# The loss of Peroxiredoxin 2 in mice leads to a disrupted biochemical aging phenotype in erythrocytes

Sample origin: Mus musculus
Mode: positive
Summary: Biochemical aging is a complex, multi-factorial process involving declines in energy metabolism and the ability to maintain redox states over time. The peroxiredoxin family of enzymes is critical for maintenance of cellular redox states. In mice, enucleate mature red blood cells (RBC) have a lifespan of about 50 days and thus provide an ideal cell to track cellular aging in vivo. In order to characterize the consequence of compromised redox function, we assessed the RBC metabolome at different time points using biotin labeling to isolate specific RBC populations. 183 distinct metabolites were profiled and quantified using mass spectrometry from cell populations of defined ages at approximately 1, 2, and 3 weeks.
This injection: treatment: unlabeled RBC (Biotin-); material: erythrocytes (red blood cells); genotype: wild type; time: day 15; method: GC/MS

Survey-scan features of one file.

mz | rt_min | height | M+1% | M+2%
78.1 | 4.54 | 6.5e4 | - | -
115.9 | 4.54 | 6.3e4 | - | -
130.8 | 4.56 | 6.5e4 | - | -
66.0 | 4.56 | 7.3e4 | - | -
56.3 | 4.58 | 6.8e4 | - | -
59.1 | 4.59 | 1.0e5 | - | -
116.1 | 4.59 | 6.1e4 | - | -
100.0 | 4.59 | 1.0e5 | - | -
130.3 | 4.61 | 7.5e4 | - | -
170.1 | 4.61 | 1.1e5 | - | -
78.0 | 4.62 | 6.1e4 | - | -
206.2 | 4.63 | 8.8e4 | - | -
193.1 | 4.64 | 9.6e4 | - | -
133.1 | 4.64 | 9.7e4 | - | -
149.0 | 4.64 | 7.9e4 | - | -
190.0 | 4.64 | 7.8e4 | - | -
278.1 | 4.65 | 8.5e4 | - | -
164.1 | 4.65 | 6.9e4 | - | -
163.2 | 4.65 | 1.4e5 | - | -
221.3 | 4.65 | 7.2e4 | - | -
162.9 | 4.66 | 1.2e5 | - | -
190.3 | 4.66 | 6.8e4 | - | -
131.1 | 4.66 | 6.7e4 | - | -
116.9 | 4.66 | 7.3e4 | - | -
187.2 | 4.69 | 7.7e4 | - | -
101.1 | 4.70 | 1.6e5 | - | -
103.1 | 4.70 | 1.1e5 | - | -
61.2 | 4.70 | 1.1e5 | - | -
140.7 | 4.70 | 9.9e4 | - | -
118.1 | 4.70 | 8.9e4 | - | -
142.2 | 4.70 | 1.7e5 | - | -
87.0 | 4.70 | 1.2e5 | - | -
141.5 | 4.70 | 9.5e4 | - | -
102.3 | 4.71 | 6.4e4 | - | -
281.0 | 4.72 | 9.1e4 | - | -
206.6 | 4.73 | 1.4e5 | - | -
125.3 | 4.73 | 1.7e5 | - | -
180.2 | 4.73 | 7.9e4 | - | -
253.1 | 4.73 | 7.0e4 | - | -
251.2 | 4.73 | 6.9e4 | - | -
110.1 | 4.73 | 6.6e4 | - | -
90.1 | 4.74 | 2.8e5 | - | -
51.0 | 4.74 | 2.7e5 | - | -
111.0 | 4.74 | 2.3e5 | - | -
241.1 | 4.74 | 2.2e5 | 17 | -
185.2 | 4.74 | 2.1e5 | 23 | -
67.1 | 4.74 | 1.9e5 | - | -
105.0 | 4.74 | 1.7e5 | - | -
165.0 | 4.74 | 1.7e5 | - | -
91.1 | 4.74 | 1.7e5 | - | -
184.3 | 4.74 | 1.6e5 | - | -
98.1 | 4.74 | 1.6e5 | - | -
210.2 | 4.74 | 1.5e5 | 24 | -
134.1 | 4.74 | 1.5e5 | - | -
268.2 | 4.74 | 1.5e5 | - | -
193.3 | 4.74 | 1.4e5 | - | -
106.0 | 4.74 | 1.4e5 | - | -
150.2 | 4.74 | 1.3e5 | - | -
108.1 | 4.74 | 1.2e5 | - | -
267.4 | 4.74 | 1.2e5 | - | -
65.9 | 4.74 | 1.1e5 | - | -
124.1 | 4.74 | 1.0e5 | - | -
92.1 | 4.74 | 9.3e4 | - | -
95.5 | 4.74 | 9.0e4 | - | -
181.2 | 4.74 | 9.0e4 | - | -
108.8 | 4.74 | 8.7e4 | - | -
252.0 | 4.74 | 8.3e4 | - | -
167.1 | 4.74 | 7.9e4 | - | -
65.1 | 4.74 | 7.8e4 | - | -
282.1 | 4.74 | 7.8e4 | - | -
141.4 | 4.74 | 6.8e4 | - | -
167.9 | 4.74 | 6.8e4 | - | -
134.9 | 4.74 | 6.7e4 | - | -
96.1 | 4.74 | 2.4e5 | - | -
62.1 | 4.74 | 2.2e5 | - | -
64.1 | 4.74 | 1.9e5 | - | -
146.2 | 4.74 | 1.8e5 | - | -
52.1 | 4.74 | 1.6e5 | - | -
254.2 | 4.74 | 1.5e5 | - | -
142.1 | 4.74 | 1.5e5 | - | -
89.1 | 4.74 | 1.3e5 | - | -
90.9 | 4.74 | 1.2e5 | - | -
205.1 | 4.74 | 8.3e4 | - | -
94.1 | 4.74 | 7.7e4 | - | -
93.1 | 4.74 | 7.6e4 | - | -
160.2 | 4.74 | 6.9e4 | - | -
178.8 | 4.74 | 6.0e4 | - | -
192.8 | 4.75 | 1.1e5 | - | -
341.1 | 4.75 | 7.4e4 | 34 | -
133.1 | 4.76 | 1.8e5 | - | -
103.1 | 4.76 | 1.8e5 | - | -
191.2 | 4.76 | 1.5e5 | - | -
218.2 | 4.76 | 1.1e5 | - | -
163.1 | 4.77 | 1.3e5 | - | -
95.6 | 4.78 | 8.6e4 | - | -
68.1 | 4.78 | 2.1e5 | - | -
96.1 | 4.78 | 2.3e5 | - | -
187.3 | 4.78 | 6.9e4 | - | -
119.7 | 4.79 | 7.4e4 | - | -
146.5 | 4.80 | 1.4e5 | - | -
206.3 | 4.81 | 8.7e4 | - | -
209.1 | 4.82 | 9.0e4 | - | -
191.2 | 4.83 | 9.6e4 | - | -
354.9 | 4.83 | 6.1e4 | 22 | -
120.0 | 4.85 | 8.3e4 | - | -
282.2 | 4.85 | 6.9e4 | - | -
79.3 | 4.86 | 1.0e5 | - | -
91.0 | 4.86 | 2.7e5 | 12 | 15
66.4 | 4.86 | 2.1e5 | - | -
57.1 | 4.86 | 1.4e5 | - | -
107.0 | 4.86 | 1.2e5 | - | -
80.2 | 4.86 | 1.1e5 | - | -
53.0 | 4.86 | 1.1e5 | - | -
117.1 | 4.86 | 8.4e4 | - | -
131.0 | 4.86 | 6.4e4 | - | -
311.2 | 4.86 | 6.1e4 | - | -
61.0 | 4.86 | 2.6e5 | 7 | 12
54.1 | 4.86 | 2.5e5 | - | -
76.1 | 4.86 | 2.3e5 | - | -
89.2 | 4.86 | 1.9e5 | - | -
88.9 | 4.86 | 1.6e5 | - | -
98.2 | 4.86 | 6.9e4 | - | -
97.1 | 4.86 | 6.4e4 | - | -
146.2 | 4.87 | 9.8e4 | - | -
355.2 | 4.87 | 8.1e4 | - | -
221.2 | 4.87 | 6.5e4 | - | -
209.1 | 4.88 | 1.1e5 | - | -
87.0 | 4.88 | 9.0e4 | - | -
71.2 | 4.89 | 1.5e5 | - | -
67.4 | 4.89 | 6.0e4 | - | -
56.1 | 4.89 | 2.8e5 | - | -
203.2 | 4.89 | 2.7e5 | - | -
101.0 | 4.89 | 1.6e5 | - | -
116.1 | 4.89 | 1.3e5 | - | -
187.1 | 4.89 | 7.5e4 | - | -
126.1 | 4.89 | 6.3e4 | - | -
167.1 | 4.90 | 1.1e5 | 16 | -
281.1 | 4.91 | 1.6e5 | - | -
146.3 | 4.92 | 1.7e5 | - | -
133.1 | 4.92 | 1.3e5 | - | -
86.2 | 4.92 | 1.2e5 | - | -
68.4 | 4.92 | 6.6e4 | - | -
204.1 | 4.92 | 2.9e5 | 19 | -
66.0 | 4.92 | 2.6e5 | - | -
59.1 | 4.92 | 2.6e5 | - | -
58.0 | 4.92 | 2.3e5 | - | -
71.0 | 4.92 | 9.9e4 | - | -
206.2 | 4.92 | 9.3e4 | - | -
116.9 | 4.92 | 7.6e4 | - | -
176.2 | 4.93 | 2.7e5 | 21 | -
101.2 | 4.93 | 2.0e5 | - | -
100.3 | 4.93 | 1.4e5 | - | -
71.3 | 4.93 | 1.2e5 | - | -
57.1 | 4.93 | 1.1e5 | - | -
131.1 | 4.93 | 1.1e5 | - | -
191.2 | 4.93 | 1.0e5 | - | -
144.8 | 4.93 | 9.5e4 | - | -
192.0 | 4.93 | 1.4e5 | - | -
187.7 | 4.93 | 6.4e4 | - | -
99.9 | 4.94 | 1.3e5 | - | -
188.4 | 4.94 | 6.5e4 | - | -
341.1 | 4.97 | 6.0e4 | - | -
190.3 | 4.98 | 7.0e4 | - | -
170.1 | 4.99 | 6.5e4 | - | -
68.2 | 4.99 | 7.3e4 | - | -
96.1 | 5.00 | 1.0e5 | - | -
67.1 | 5.00 | 6.8e4 | - | -
206.0 | 5.00 | 7.7e4 | - | -
59.2 | 5.02 | 1.6e5 | - | -
86.0 | 5.02 | 1.1e5 | - | -
117.2 | 5.02 | 7.5e4 | - | -
55.1 | 5.02 | 7.2e4 | - | -
71.3 | 5.02 | 6.6e4 | - | -
174.3 | 5.02 | 2.2e5 | - | -
144.1 | 5.02 | 1.7e5 | - | -
131.1 | 5.02 | 1.7e5 | - | -
116.6 | 5.02 | 1.0e5 | - | -
203.2 | 5.02 | 9.8e4 | - | -
71.0 | 5.02 | 8.5e4 | - | -
68.8 | 5.03 | 1.1e5 | - | -
190.5 | 5.03 | 6.3e4 | - | -
57.1 | 5.04 | 8.4e4 | - | -
89.0 | 5.04 | 1.1e5 | - | -
96.0 | 5.05 | 9.4e4 | - | -
206.2 | 5.05 | 7.7e4 | - | -
66.2 | 5.06 | 9.3e4 | - | -
209.0 | 5.06 | 9.5e4 | - | -
120.1 | 5.08 | 6.9e4 | - | -
206.6 | 5.08 | 2.4e5 | - | -
70.1 | 5.08 | 8.4e4 | - | -
156.7 | 5.08 | 7.0e4 | - | -
100.2 | 5.09 | 1.7e5 | - | -
59.1 | 5.09 | 1.5e5 | - | -
186.2 | 5.09 | 1.3e5 | - | -
76.1 | 5.09 | 1.1e5 | - | -
117.1 | 5.09 | 6.0e4 | - | -
58.1 | 5.10 | 1.7e5 | - | -
84.1 | 5.10 | 7.7e4 | - | -
146.1 | 5.10 | 1.4e5 | - | -
87.5 | 5.10 | 7.0e4 | - | -
282.2 | 5.10 | 6.1e4 | - | -
216.1 | 5.11 | 1.2e5 | - | -
133.1 | 5.11 | 9.4e4 | - | -
56.1 | 5.11 | 8.8e4 | - | -
208.1 | 5.11 | 1.5e5 | - | -
71.2 | 5.11 | 9.3e4 | - | -
231.2 | 5.11 | 8.3e4 | 19 | -
114.3 | 5.12 | 8.3e4 | - | -
78.1 | 5.13 | 7.0e4 | - | -
268.1 | 5.13 | 6.5e4 | - | -
355.1 | 5.13 | 1.1e5 | 20 | 22
190.6 | 5.13 | 1.4e5 | - | -
96.2 | 5.13 | 6.5e4 | - | -
170.1 | 5.13 | 6.3e4 | - | -
65.8 | 5.14 | 8.2e4 | - | -
205.0 | 5.14 | 8.1e4 | - | -
190.2 | 5.14 | 7.1e4 | - | -
131.2 | 5.14 | 6.5e4 | - | -
120.0 | 5.16 | 8.5e4 | - | -
209.1 | 5.17 | 9.1e4 | - | -
59.3 | 5.17 | 6.0e4 | - | -
195.3 | 5.17 | 6.4e4 | - | -
56.1 | 5.18 | 7.2e4 | - | -
206.2 | 5.20 | 8.1e4 | - | -
115.1 | 5.21 | 1.0e5 | - | -
66.1 | 5.21 | 6.2e4 | - | -
206.6 | 5.21 | 1.5e5 | - | -
192.2 | 5.22 | 2.8e5 | - | -
100.0 | 5.22 | 1.6e5 | - | -
242.1 | 5.22 | 1.5e5 | - | -
193.2 | 5.22 | 1.2e5 | - | -
71.2 | 5.22 | 6.3e4 | - | -
68.7 | 5.23 | 1.2e5 | - | -
267.0 | 5.23 | 9.5e4 | - | -
96.3 | 5.23 | 6.5e4 | - | -
191.2 | 5.25 | 1.6e5 | - | -
117.1 | 5.25 | 1.1e5 | - | -
146.4 | 5.25 | 8.1e4 | - | -
117.9 | 5.25 | 6.4e4 | - | -
66.1 | 5.26 | 7.9e4 | - | -
170.1 | 5.27 | 6.8e4 | - | -
119.9 | 5.27 | 6.4e4 | - | -
179.2 | 5.28 | 8.0e4 | - | -
76.0 | 5.28 | 9.8e4 | - | -
131.3 | 5.28 | 6.5e4 | - | -
59.1 | 5.29 | 8.4e4 | - | -
178.9 | 5.29 | 8.0e4 | - | -
69.1 | 5.30 | 1.7e5 | - | -
84.1 | 5.31 | 2.5e5 | 14 | 27
196.2 | 5.31 | 1.3e5 | - | -
70.1 | 5.31 | 1.0e5 | - | -
96.0 | 5.31 | 9.6e4 | - | -
100.1 | 5.31 | 7.3e4 | - | -
281.1 | 5.32 | 2.9e5 | - | -
282.2 | 5.32 | 1.3e5 | - | -
283.3 | 5.32 | 8.5e4 | - | -
149.1 | 5.32 | 2.0e5 | 14 | -
133.1 | 5.32 | 1.6e5 | - | -
89.3 | 5.32 | 1.2e5 | - | -
216.3 | 5.32 | 1.2e5 | - | -
66.1 | 5.32 | 1.1e5 | - | -
115.1 | 5.32 | 9.5e4 | - | -
116.9 | 5.32 | 7.0e4 | - | -
106.1 | 5.32 | 6.8e4 | - | -
78.1 | 5.32 | 2.2e5 | - | -
51.1 | 5.32 | 2.1e5 | - | -
146.3 | 5.32 | 2.0e5 | - | -
57.1 | 5.32 | 9.8e4 | - | -
63.1 | 5.32 | 9.7e4 | - | -
103.1 | 5.32 | 9.4e4 | - | -
59.1 | 5.32 | 8.8e4 | - | -
55.1 | 5.32 | 8.8e4 | - | -
71.1 | 5.32 | 7.0e4 | - | -
114.2 | 5.32 | 6.5e4 | - | -
104.1 | 5.32 | 6.0e4 | - | -
105.0 | 5.33 | 2.7e5 | - | -
56.8 | 5.33 | 1.0e5 | - | -
119.2 | 5.33 | 9.5e4 | - | -
79.2 | 5.33 | 9.3e4 | - | -
120.1 | 5.33 | 8.8e4 | - | -
50.3 | 5.33 | 6.3e4 | - | -
121.1 | 5.33 | 6.3e4 | - | -
117.1 | 5.36 | 6.4e4 | - | -
119.9 | 5.37 | 8.0e4 | - | -
144.2 | 5.38 | 2.6e5 | - | -
188.2 | 5.38 | 2.5e5 | 20 | -
202.2 | 5.38 | 1.3e5 | 19 | -
281.2 | 5.38 | 1.0e5 | - | -
145.8 | 5.38 | 7.9e4 | - | -
61.1 | 5.38 | 6.0e4 | - | -
71.7 | 5.39 | 1.1e5 | - | -
120.1 | 5.39 | 8.6e4 | - | -
241.1 | 5.40 | 2.5e5 | 16 | -
59.1 | 5.40 | 1.0e5 | - | -
133.0 | 5.40 | 9.5e4 | - | -
267.1 | 5.40 | 6.8e4 | - | -
211.1 | 5.40 | 1.1e5 | - | -
282.1 | 5.40 | 6.3e4 | - | -
208.1 | 5.42 | 2.2e5 | - | -
249.1 | 5.42 | 2.1e5 | - | -
168.0 | 5.42 | 2.0e5 | - | -
148.1 | 5.42 | 2.0e5 | - | -
206.6 | 5.42 | 1.9e5 | - | -
131.2 | 5.42 | 1.8e5 | - | -
209.1 | 5.42 | 1.8e5 | - | -
188.2 | 5.42 | 1.6e5 | - | -
252.1 | 5.42 | 1.5e5 | 21 | 19
193.1 | 5.42 | 1.5e5 | - | -
100.0 | 5.42 | 1.4e5 | - | -
102.1 | 5.42 | 1.3e5 | - | -
116.1 | 5.42 | 1.2e5 | - | -
224.1 | 5.42 | 9.8e4 | - | -
153.1 | 5.42 | 9.7e4 | - | -
155.1 | 5.42 | 9.1e4 | - | -
340.0 | 5.42 | 8.6e4 | - | -
190.2 | 5.42 | 8.2e4 | - | -
115.1 | 5.42 | 8.0e4 | - | -
145.3 | 5.42 | 7.6e4 | - | -
68.3 | 5.42 | 7.5e4 | - | -
178.1 | 5.42 | 7.0e4 | - | -
173.9 | 5.42 | 6.5e4 | - | -
334.2 | 5.42 | 6.1e4 | - | -
219.9 | 5.43 | 2.3e5 | - | -
151.3 | 5.43 | 2.0e5 | - | -
133.1 | 5.43 | 2.0e5 | - | -
232.2 | 5.43 | 2.0e5 | - | -
189.2 | 5.43 | 1.8e5 | - | -
59.1 | 5.43 | 1.7e5 | - | -
130.1 | 5.43 | 1.4e5 | - | -
159.2 | 5.43 | 1.2e5 | - | -
245.1 | 5.43 | 1.1e5 | - | -
152.2 | 5.43 | 9.6e4 | - | -
144.1 | 5.43 | 8.7e4 | - | -
295.2 | 5.43 | 8.0e4 | - | -
218.9 | 5.43 | 7.4e4 | - | -
103.1 | 5.43 | 7.4e4 | - | -
101.2 | 5.43 | 7.1e4 | - | -
174.2 | 5.43 | 7.1e4 | - | -
168.4 | 5.43 | 6.4e4 | - | -
117.1 | 5.43 | 6.2e4 | - | -
69.0 | 5.43 | 1.7e5 | - | -
204.0 | 5.43 | 6.7e4 | - | -
130.5 | 5.43 | 6.5e4 | - | -
246.6 | 5.43 | 6.3e4 | - | -
96.1 | 5.44 | 8.4e4 | - | -
125.1 | 5.44 | 8.2e4 | - | -
70.1 | 5.45 | 2.3e5 | - | -
98.1 | 5.45 | 7.0e4 | - | -
71.1 | 5.45 | 2.8e5 | - | -
56.1 | 5.45 | 2.2e5 | - | -
84.2 | 5.45 | 2.0e5 | - | -
57.1 | 5.45 | 6.6e4 | - | -
99.1 | 5.46 | 1.4e5 | - | -
83.6 | 5.46 | 7.5e4 | - | -
54.1 | 5.46 | 6.1e4 | - | -
86.1 | 5.47 | 1.8e5 | - | -
125.8 | 5.47 | 1.8e5 | - | -
55.1 | 5.47 | 8.8e4 | - | -
68.2 | 5.47 | 6.5e4 | - | -
211.2 | 5.48 | 8.1e4 | - | -
170.1 | 5.48 | 7.9e4 | - | -
281.1 | 5.49 | 2.0e5 | 23 | -
117.1 | 5.49 | 7.2e4 | - | -
206.6 | 5.51 | 9.5e4 | - | -
208.3 | 5.52 | 7.9e4 | - | -
86.0 | 5.53 | 6.7e4 | - | -
102.0 | 5.53 | 6.2e4 | - | -
84.1 | 5.54 | 1.8e5 | - | -
114.1 | 5.54 | 1.3e5 | - | -
56.2 | 5.54 | 8.1e4 | - | -
119.7 | 5.54 | 6.3e4 | - | -
393.1 | 5.55 | 7.5e4 | - | -
55.2 | 5.55 | 6.6e4 | - | -
392.1 | 5.55 | 1.4e5 | - | -
208.1 | 5.57 | 2.6e5 | - | -
206.2 | 5.57 | 2.1e5 | - | -
247.2 | 5.57 | 2.0e5 | - | -
193.1 | 5.57 | 1.6e5 | - | -
76.1 | 5.57 | 1.5e5 | - | -
188.1 | 5.57 | 1.5e5 | - | -
190.2 | 5.57 | 1.2e5 | - | -
151.2 | 5.57 | 9.5e4 | - | -
70.1 | 5.57 | 8.2e4 | - | -
86.1 | 5.57 | 6.8e4 | - | -
251.2 | 5.57 | 6.3e4 | - | -
227.1 | 5.57 | 2.8e5 | - | -
133.1 | 5.57 | 2.6e5 | - | -
209.1 | 5.57 | 2.5e5 | 16 | 27
168.1 | 5.57 | 2.4e5 | - | -
189.1 | 5.57 | 2.4e5 | - | -
219.0 | 5.57 | 2.3e5 | - | -
191.1 | 5.57 | 2.3e5 | - | -
252.1 | 5.57 | 1.7e5 | 28 | 24
250.2 | 5.57 | 1.6e5 | - | -
59.1 | 5.57 | 1.3e5 | - | -
337.2 | 5.57 | 1.3e5 | 30 | -
131.1 | 5.57 | 1.3e5 | - | -
71.1 | 5.57 | 1.3e5 | - | -
216.2 | 5.57 | 1.3e5 | - | -
66.1 | 5.57 | 1.0e5 | - | -
